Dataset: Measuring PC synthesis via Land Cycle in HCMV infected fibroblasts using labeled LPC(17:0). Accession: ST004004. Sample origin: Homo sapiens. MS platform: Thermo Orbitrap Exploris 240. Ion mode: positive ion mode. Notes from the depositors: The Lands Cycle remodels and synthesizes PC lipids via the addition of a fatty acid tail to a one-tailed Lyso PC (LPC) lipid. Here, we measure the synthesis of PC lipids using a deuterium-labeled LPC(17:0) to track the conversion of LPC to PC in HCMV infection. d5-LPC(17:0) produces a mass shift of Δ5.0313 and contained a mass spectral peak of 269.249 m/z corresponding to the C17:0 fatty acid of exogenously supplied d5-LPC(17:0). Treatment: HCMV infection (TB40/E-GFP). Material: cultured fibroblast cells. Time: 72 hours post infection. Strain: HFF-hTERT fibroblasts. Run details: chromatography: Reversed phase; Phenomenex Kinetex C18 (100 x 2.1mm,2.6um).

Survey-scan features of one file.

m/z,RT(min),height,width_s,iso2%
738.5644,6.49,2.9e5,7,-
534.4513,6.49,2.4e5,6,-
887.4992,6.49,1.9e5,4,-
698.5560,6.49,1.7e5,5,-
479.3196,6.49,1.5e5,17,-
773.5524,6.49,1.3e5,6,-
881.4830,6.49,1.2e5,5,-
720.5376,6.49,1.2e5,3,-
785.5118,6.49,1.1e5,4,-
769.4780,6.49,1.1e5,8,-
727.5558,6.49,9.7e4,4,-
829.6137,6.49,9.6e4,8,-
523.3987,6.49,8.1e4,5,-
698.6301,6.49,7.3e4,4,-
871.5310,6.50,2.6e5,8,-
867.5785,6.50,2.4e5,6,-
811.5312,6.50,1.8e5,9,-
845.5245,6.50,1.8e5,9,-
437.3602,6.50,1.4e5,4,-
760.5473,6.50,1.4e5,9,-
759.5437,6.50,9.1e4,4,-
828.5601,6.51,3.8e5,4,-
589.5187,6.51,3.4e5,6,-
933.5471,6.51,3.2e5,4,-
441.2248,6.51,3.2e5,80,-
833.5149,6.51,2.7e5,4,-
640.5874,6.51,2.0e5,4,-
849.5489,6.51,2.0e5,8,-
781.5410,6.51,1.7e5,19,-
651.5349,6.51,1.6e5,8,-
824.5795,6.51,1.5e5,8,-
814.5036,6.51,1.0e5,4,-
782.5350,6.51,9.8e4,9,-
674.5077,6.51,9.4e4,5,-
761.5886,6.51,9.2e4,16,-
531.4615,6.51,8.1e4,19,-
415.3783,6.51,8.0e4,3,-
1026.6932,6.52,6.8e5,4,27
1048.6755,6.52,4.9e5,4,24
467.4934,6.52,3.8e5,4,-
551.5033,6.52,3.7e5,4,-
349.3466,6.52,1.6e5,3,-
388.3553,6.52,1.6e5,4,-
930.5977,6.52,1.5e5,4,-
489.4154,6.52,1.1e5,18,-
700.2533,6.52,9.5e4,18,-
642.5313,6.52,8.0e4,4,-
885.6463,6.53,7.7e5,4,19
928.5902,6.53,6.5e5,6,-
866.5743,6.53,4.8e5,6,-
399.1779,6.53,4.5e5,104,-
684.4577,6.53,3.7e5,6,-
699.5404,6.53,2.3e5,6,-
687.2015,6.53,2.1e5,26,-
791.5298,6.53,1.5e5,7,-
843.5971,6.53,1.5e5,5,-
464.2643,6.53,1.2e5,18,-
912.5671,6.53,1.1e5,4,-
564.4987,6.53,1.1e5,5,-
872.6339,6.53,1.1e5,4,-
572.4363,6.53,8.9e4,26,-
717.5261,6.55,8.3e5,17,-
758.5405,6.55,3.0e5,11,-
895.5308,6.55,2.4e5,9,-
521.4561,6.55,1.2e5,4,-
520.5085,6.55,1.0e5,3,-
741.5262,6.55,1.0e5,4,-
711.5403,6.56,7.0e5,7,-
802.5951,6.56,6.7e5,14,-
240.2686,6.56,6.2e5,4,-
890.5753,6.56,4.1e5,8,-
795.4955,6.56,4.0e5,8,-
750.5046,6.56,2.4e5,8,-
963.7456,6.56,2.3e5,4,-
764.5782,6.56,2.0e5,11,-
613.5187,6.56,1.7e5,8,-
844.6118,6.56,1.6e5,3,-
490.4616,6.56,8.5e4,3,-
463.3781,6.57,7.8e5,6,-
741.5512,6.57,3.9e5,6,-
480.4049,6.57,3.2e5,6,-
924.2699,6.57,2.6e5,3,56
431.3521,6.57,1.8e5,4,-
686.5565,6.57,1.7e5,6,-
811.4823,6.57,1.7e5,5,-
664.4831,6.57,1.7e5,4,-
656.5820,6.57,8.1e4,15,-
445.3677,6.58,6.2e5,6,-
604.5154,6.58,1.5e5,5,-
744.5166,6.58,1.3e5,9,-
739.5287,6.58,1.2e5,8,-
873.5483,6.58,1.2e5,8,-
794.4925,6.59,7.2e5,8,-
1277.7715,6.59,3.0e5,4,38
1255.7880,6.59,2.5e5,5,-
1038.6938,6.59,1.9e5,4,-
785.4666,6.59,1.5e5,9,-
807.5578,6.59,1.4e5,14,-
650.5117,6.59,1.3e5,10,-
564.4311,6.59,1.2e5,6,-
